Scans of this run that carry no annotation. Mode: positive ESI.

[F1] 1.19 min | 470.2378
455.237 100
436.230 30
428.256 39
368.194 35
361.678 37
339.162 38
302.135 37
244.132 36
226.135 45
214.123 31
211.106 30
187.109 58
171.079 30
155.081 66
147.077 36
129.100 52
127.089 40
110.073 32

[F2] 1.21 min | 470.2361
455.244 100
427.243 70
362.182 36
361.678 29
315.170 35
281.986 29
244.129 49
226.121 35
219.025 31
214.123 31
212.096 33
197.102 60
187.109 51
171.077 37
169.094 44
147.082 64
127.087 33
86.058 41

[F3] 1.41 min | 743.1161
632.607 9
623.034 30
622.658 5
622.028 100
540.007 8
504.073 5
488.246 9
483.044 5
464.955 5
461.249 6
448.117 6
421.123 5
396.144 10
368.044 5
267.132 9
201.129 5
122.098 24
105.069 33

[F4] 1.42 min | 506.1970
370.052 10
336.109 10
319.128 13
318.131 100
306.102 13
283.131 16
273.067 11
243.130 24
242.116 18
229.006 10
225.084 12
206.087 15
205.078 16
197.130 12
187.105 12
186.128 9
171.078 32
145.055 19

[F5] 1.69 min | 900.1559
679.526 3
564.596 3
324.157 3
320.123 3
316.255 3
302.169 3
281.142 5
280.137 21
279.135 100
275.108 4
262.106 10
234.112 3
137.073 3
136.076 21
132.064 4
118.059 3
117.073 3
116.072 22

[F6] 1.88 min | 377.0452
247.916 15
246.029 18
214.054 100
213.042 23
212.036 33
209.056 17
196.041 18
190.960 16
184.042 26
184.001 17
182.014 17
168.047 30
166.032 16
138.038 22
136.079 16
126.039 15
86.099 27
84.043 37

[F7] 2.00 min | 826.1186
624.025 4
623.031 16
622.028 100
477.983 2
206.100 4
205.097 9
189.077 3
188.071 49
146.061 8

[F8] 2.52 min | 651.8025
577.258 22
427.255 18
389.173 10
262.124 14
261.128 12
260.126 100
256.168 14
244.093 12
227.106 11
217.118 16
200.140 10
173.090 16
171.077 29
147.074 11
143.080 13
120.082 20
86.095 17
86.059 14

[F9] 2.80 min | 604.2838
601.255 8
561.259 9
460.199 10
416.239 13
415.236 22
397.226 7
318.178 12
212.148 8
211.148 15
206.101 11
205.097 37
189.075 14
188.071 100
183.151 13
159.093 12
146.059 12
104.052 10
86.097 10

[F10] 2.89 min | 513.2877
493.706 10
459.089 13
455.264 22
404.202 12
354.159 12
342.181 20
325.176 15
246.120 11
245.114 100
218.132 11
217.136 16
199.149 24
197.133 11
189.094 13
171.147 17
120.081 26
86.094 22
84.041 10

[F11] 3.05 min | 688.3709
634.280 12
614.749 10
607.305 15
573.312 11
568.330 23
470.276 17
439.206 13
438.195 13
437.205 87
410.214 10
409.207 34
338.137 56
310.214 19
254.154 16
241.079 17
197.128 32
169.132 100
116.070 28

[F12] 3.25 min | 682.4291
679.427 12
677.787 12
567.847 15
567.340 31
517.803 15
510.802 34
496.810 22
447.774 12
442.313 12
401.928 14
231.173 52
219.034 15
213.162 18
213.123 13
211.144 15
185.163 22
115.088 12
86.096 100

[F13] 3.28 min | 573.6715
510.838 15
508.293 24
467.271 15
438.209 28
437.199 28
368.882 13
354.220 13
258.109 15
240.098 46
231.171 43
230.114 25
212.101 21
211.141 16
197.128 54
183.148 16
169.134 28
118.087 17
86.097 100

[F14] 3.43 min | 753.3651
753.365 100
740.305 12
613.885 11
591.323 11
517.781 12
505.753 15
471.302 14
397.935 11
389.173 11
361.196 10
356.197 11
333.061 11
223.158 11
213.121 10
211.142 11
165.103 10
131.048 11
87.055 16

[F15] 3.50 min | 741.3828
645.947 14
576.312 16
463.223 28
445.208 43
417.205 21
364.154 49
363.978 14
347.140 61
346.141 100
320.116 16
318.996 14
300.133 15
279.168 17
263.103 81
235.110 21
129.101 22
120.082 35
86.095 18

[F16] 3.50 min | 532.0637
532.059 18
530.051 7
488.078 6
455.114 9
384.070 7
341.982 6
337.049 7
321.116 7
303.093 6
281.091 6
263.086 6
195.034 15
183.027 15
182.027 100
179.978 6
138.038 10
95.070 6
94.065 9

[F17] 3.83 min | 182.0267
182.024 62
172.033 11
167.920 13
158.977 13
137.027 21
136.022 49
126.035 19
123.017 12
116.966 11
113.018 14
106.917 11
104.051 100
103.017 13
98.962 13
98.098 12
97.967 39
85.015 13
84.019 13

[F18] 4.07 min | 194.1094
188.923 7
181.167 5
154.939 5
153.960 6
141.066 6
136.930 17
135.045 100
121.060 7
116.068 5
116.002 6
113.940 6
107.084 6
107.048 10
95.084 10
95.049 11
93.073 7
84.959 5
79.055 6

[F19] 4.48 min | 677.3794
630.410 21
629.885 45
629.384 34
447.275 26
435.257 21
429.260 19
427.252 28
426.755 87
426.252 100
417.747 22
417.246 47
408.243 28
389.270 36
372.271 28
371.255 53
355.255 25
353.246 64
335.238 23

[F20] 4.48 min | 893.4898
858.514 6
853.505 8
852.485 9
851.502 9
490.223 18
489.218 30
488.222 17
487.220 100
482.248 6
452.245 5
451.246 18
448.267 9
447.276 8
430.267 18
429.262 25
354.262 4
159.091 4
80.948 8

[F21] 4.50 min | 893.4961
853.505 7
852.495 19
694.359 7
648.369 7
644.554 7
490.224 15
489.218 34
488.220 32
487.220 100
487.147 7
451.242 26
448.283 9
447.274 13
443.185 7
430.267 6
429.265 52
129.104 7
80.946 10

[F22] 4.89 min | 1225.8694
819.587 5
818.587 13
817.582 31
800.572 5
799.570 9
781.561 2
392.289 3
391.287 8
375.281 4
374.277 28
373.274 100
356.267 11
355.264 43

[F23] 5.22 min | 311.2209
311.220 100
279.095 13
276.144 12
273.103 15
266.129 16
264.887 12
218.863 23
200.940 13
198.015 12
188.989 12
184.842 20
178.944 12
178.916 11
169.987 13
149.941 11
112.919 12
98.987 11
96.918 12

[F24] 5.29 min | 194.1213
194.120 15
188.926 5
168.935 8
150.914 6
145.036 4
139.008 6
135.044 100
126.023 6
125.109 6
123.022 5
118.925 12
117.955 5
114.960 5
108.053 6
107.051 39
96.938 5
93.069 6
76.973 4

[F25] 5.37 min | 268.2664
212.828 41
210.781 41
204.935 44
203.849 40
194.088 63
187.228 59
186.942 43
186.879 67
186.223 74
185.911 46
178.100 73
168.926 49
165.059 40
131.088 52
117.070 50
109.099 100
102.127 45
84.959 48

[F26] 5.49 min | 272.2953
270.316 100
255.288 5
254.286 20
187.225 7
186.223 28
184.212 3
156.889 2
102.128 5
99.988 3

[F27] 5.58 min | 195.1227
188.925 8
180.911 10
174.973 17
174.943 8
170.917 11
169.934 15
162.898 10
154.063 11
136.933 23
135.044 100
130.932 8
127.083 9
113.941 8
107.048 49
105.041 13
97.062 10
95.085 13
95.049 9

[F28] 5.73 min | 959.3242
938.367 16
807.408 10
741.990 10
737.408 18
711.064 12
696.870 10
661.438 10
646.549 18
644.017 10
638.704 12
630.439 10
544.969 12
340.989 13
338.304 100
338.265 10
175.072 10
136.078 11
132.988 13

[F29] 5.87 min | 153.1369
153.139 100
125.105 8
118.921 12
118.044 10
111.089 12
107.032 8
96.079 10
92.902 7
81.033 11
77.940 10

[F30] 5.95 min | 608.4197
599.412 2
468.272 3
467.268 11
450.262 7
449.258 21
432.250 4
431.249 11
412.771 3
412.274 4
403.773 3
403.273 4
394.266 3
359.284 3
358.283 24
357.280 100
339.268 4
261.181 2
221.156 2

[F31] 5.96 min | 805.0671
609.424 2
608.922 5
608.419 6
434.297 3
433.293 16
417.290 2
416.286 21
415.282 100
357.279 5

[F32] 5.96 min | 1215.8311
829.559 3
827.535 3
826.547 2
825.546 16
824.543 51
823.539 100
432.260 2
431.259 6

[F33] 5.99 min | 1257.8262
867.535 2
866.547 3
865.530 7
830.560 2
829.551 3
476.242 8
475.237 28
474.243 29
473.241 100
437.260 2

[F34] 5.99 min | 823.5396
823.545 100
628.387 12
627.909 12
627.395 13
610.399 7
467.270 9
451.272 8
450.264 8
449.253 29
447.235 7
437.271 8
437.201 32
432.248 7
431.250 22
418.758 6
415.280 22
357.286 9
133.062 8

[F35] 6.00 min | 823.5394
823.541 100
695.346 6
627.396 12
471.264 5
471.150 7
468.269 14
467.273 18
449.254 21
437.271 13
437.194 16
435.175 6
432.261 8
431.250 29
429.253 6
415.284 13
373.198 5
186.076 6
119.083 5

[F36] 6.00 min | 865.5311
825.550 15
824.566 6
665.399 7
653.384 5
635.390 6
626.370 7
618.388 10
475.796 17
475.245 38
474.249 20
473.238 100
440.282 5
438.269 8
437.264 16
415.286 7
358.299 7
357.288 16
337.269 6

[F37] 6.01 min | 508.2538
468.267 33
467.266 62
450.257 41
449.258 100
440.696 9
433.752 14
433.256 12
432.256 18
431.246 70
421.737 9
415.286 27
412.199 12
411.195 21
410.218 9
409.188 10
395.228 24
375.140 11
370.168 12

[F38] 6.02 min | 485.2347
455.306 5
441.175 5
439.284 9
438.268 21
437.267 100
429.207 16
427.194 8
413.235 6
412.196 10
411.202 28
410.189 9
409.191 14
407.190 9
349.345 5
326.137 6
171.988 6
156.104 6
81.067 5

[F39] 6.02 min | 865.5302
842.533 9
828.556 11
823.542 15
770.451 11
759.261 14
663.842 10
520.345 8
476.301 11
476.240 23
475.794 57
475.233 40
474.240 25
473.237 100
437.273 27
415.278 10
358.285 9
357.289 19
299.365 10

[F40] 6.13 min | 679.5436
677.368 53
640.651 10
564.111 9
540.546 13
539.522 9
538.523 100
435.273 15
405.893 9
305.029 9
294.279 11
291.083 8
285.295 13
281.148 11
270.297 9
243.903 10
237.161 11
203.091 8
112.062 11

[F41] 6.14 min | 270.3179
270.315 100
266.900 5
229.066 5
229.014 5
188.922 7
187.224 9
186.882 7
186.221 27
186.184 6
174.910 6
173.045 5
172.902 5
136.939 6
135.089 8
132.974 7
127.965 5
116.941 8
107.087 8

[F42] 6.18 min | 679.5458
611.200 13
584.364 9
580.213 8
549.004 9
542.683 9
539.526 30
538.520 100
520.509 18
490.905 9
431.224 10
398.316 8
346.953 8
295.025 9
252.266 8
236.921 8
227.016 11
193.997 9
117.958 8

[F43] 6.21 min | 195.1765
179.019 7
162.079 7
156.892 8
151.935 8
142.969 7
139.111 30
136.050 17
135.044 100
125.091 10
124.114 11
114.946 7
110.961 8
110.062 8
108.051 7
107.048 80
96.051 9
92.900 8
79.053 21

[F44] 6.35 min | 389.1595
387.045 10
353.252 10
325.082 13
324.076 22
323.075 50
305.066 32
288.061 18
287.059 100
269.042 20
248.049 25
247.045 50
229.033 66
213.025 12
212.026 23
211.023 74
154.981 11
149.021 17
91.055 56

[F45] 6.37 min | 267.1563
265.180 34
263.095 40
247.041 30
239.069 43
186.222 100
184.204 53
182.992 39
174.896 58
156.899 47
154.941 40
139.084 41
138.916 32
136.113 35
133.062 40
116.012 39
102.126 40
93.068 40
79.049 43

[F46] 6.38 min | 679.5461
540.522 11
539.525 44
538.522 100
520.519 8
479.750 4
365.210 7
339.347 7
322.964 5
313.304 7
312.290 24
290.967 4
267.134 5
266.284 4
265.190 4
145.062 4
141.012 4
83.088 9
81.071 4

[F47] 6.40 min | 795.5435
795.545 100
745.997 9
739.457 10
725.089 9
652.945 12
641.179 14
615.490 10
450.143 10
427.014 12
415.114 9
404.274 10
350.145 13
337.156 9
247.006 10
227.128 10
204.093 15
140.072 14
126.053 11

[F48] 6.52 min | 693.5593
690.544 10
651.977 10
647.449 14
553.536 28
552.655 10
552.539 100
535.539 13
415.219 13
327.307 17
314.281 9
288.092 13
247.009 10
242.849 14
233.186 10
184.072 9
144.067 11
132.986 10
80.947 10

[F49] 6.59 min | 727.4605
727.463 100
723.969 6
680.281 7
671.355 7
644.007 7
592.930 8
571.215 6
449.372 8
415.299 6
384.251 6
379.857 6
349.092 6
344.282 7
298.699 9
283.089 6
271.147 6
184.074 32
123.079 12

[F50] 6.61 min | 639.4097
639.410 100
623.051 7
494.788 4
457.173 6
443.708 5
442.050 4
388.128 5
375.253 6
361.213 6
353.849 4
347.037 4
307.271 7
279.151 5
233.231 5
229.186 4
198.120 4
185.083 7
147.076 5

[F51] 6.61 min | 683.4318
683.435 100
604.988 10
540.530 13
539.524 32
538.524 31
526.206 6
520.510 10
461.181 8
447.023 6
445.172 6
397.239 8
378.241 6
345.240 7
294.101 7
279.008 6
188.979 6
169.086 7
140.072 6

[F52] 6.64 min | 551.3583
551.361 100
519.325 13
511.221 10
510.102 13
505.343 14
468.239 10
417.323 11
377.271 12
282.044 10
281.177 13
248.209 13
247.016 9
184.073 10
169.055 13
163.135 9
149.133 10
142.946 9
128.955 10

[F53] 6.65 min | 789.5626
789.566 26
587.184 3
571.966 3
430.741 3
429.285 3
403.298 4
371.148 4
360.198 3
358.292 3
337.161 3
317.198 5
315.197 8
252.257 3
226.956 3
185.080 3
184.073 100
118.956 3
112.119 4

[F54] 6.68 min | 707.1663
707.168 100
705.489 8
704.463 8
523.336 7
461.288 8
373.011 7
371.167 9
359.029 7
336.931 9
317.202 13
285.008 8
259.177 8
186.159 9
184.072 76
115.968 7
86.095 7
83.062 7
80.949 16

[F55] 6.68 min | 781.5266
781.529 100
723.532 8
641.394 7
625.052 6
620.501 7
599.565 6
520.221 6
512.138 7
493.356 8
362.078 6
321.251 9
254.170 6
251.130 7
184.075 11
181.012 6
173.839 7
146.981 6
114.964 6

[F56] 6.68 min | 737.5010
737.505 100
735.353 5
728.812 6
704.174 5
669.242 4
623.047 5
606.572 5
443.138 5
401.810 4
367.337 6
366.137 4
319.234 4
317.198 6
242.846 4
185.081 6
184.074 38
140.076 5
125.000 4

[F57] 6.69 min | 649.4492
649.450 100
645.793 3
633.140 3
586.364 2
572.336 3
531.168 2
484.348 2
478.024 2
477.921 3
432.933 3
336.274 2
259.138 2
217.190 2
213.986 2
184.071 2
175.036 2
140.074 2
127.016 3

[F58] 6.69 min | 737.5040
737.499 100
735.578 21
735.452 15
734.638 12
692.540 10
572.358 16
565.094 11
513.269 10
501.098 18
467.006 14
456.357 11
438.160 10
308.025 11
186.076 12
184.073 40
137.098 10
124.997 19
123.081 14

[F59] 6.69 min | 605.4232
605.424 100
526.062 2
489.339 2
489.246 2
468.393 2
467.378 2
440.276 2
408.114 1
375.243 1
358.210 2
351.253 2
327.156 2
308.803 2
253.143 2
192.928 2
184.065 3
178.132 2
140.073 2

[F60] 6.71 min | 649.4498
649.443 100
615.078 8
519.349 6
387.150 7
385.836 6
385.177 6
381.168 10
377.262 12
373.133 6
289.176 11
284.286 7
219.101 11
188.926 9
158.967 6
155.034 9
125.000 7
124.976 11
116.077 7

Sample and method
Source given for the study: multiple bacteria species
Acquired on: maXis
Run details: strain: Bacteroides sp. 1_1_6; method: polar C18 reverse phase, positive ESI, maXis Q-ToF; extract: methanol; time: 72 h anaerobic incubation; medium: fecal culture medium with bile salts; material: bacterial culture
Data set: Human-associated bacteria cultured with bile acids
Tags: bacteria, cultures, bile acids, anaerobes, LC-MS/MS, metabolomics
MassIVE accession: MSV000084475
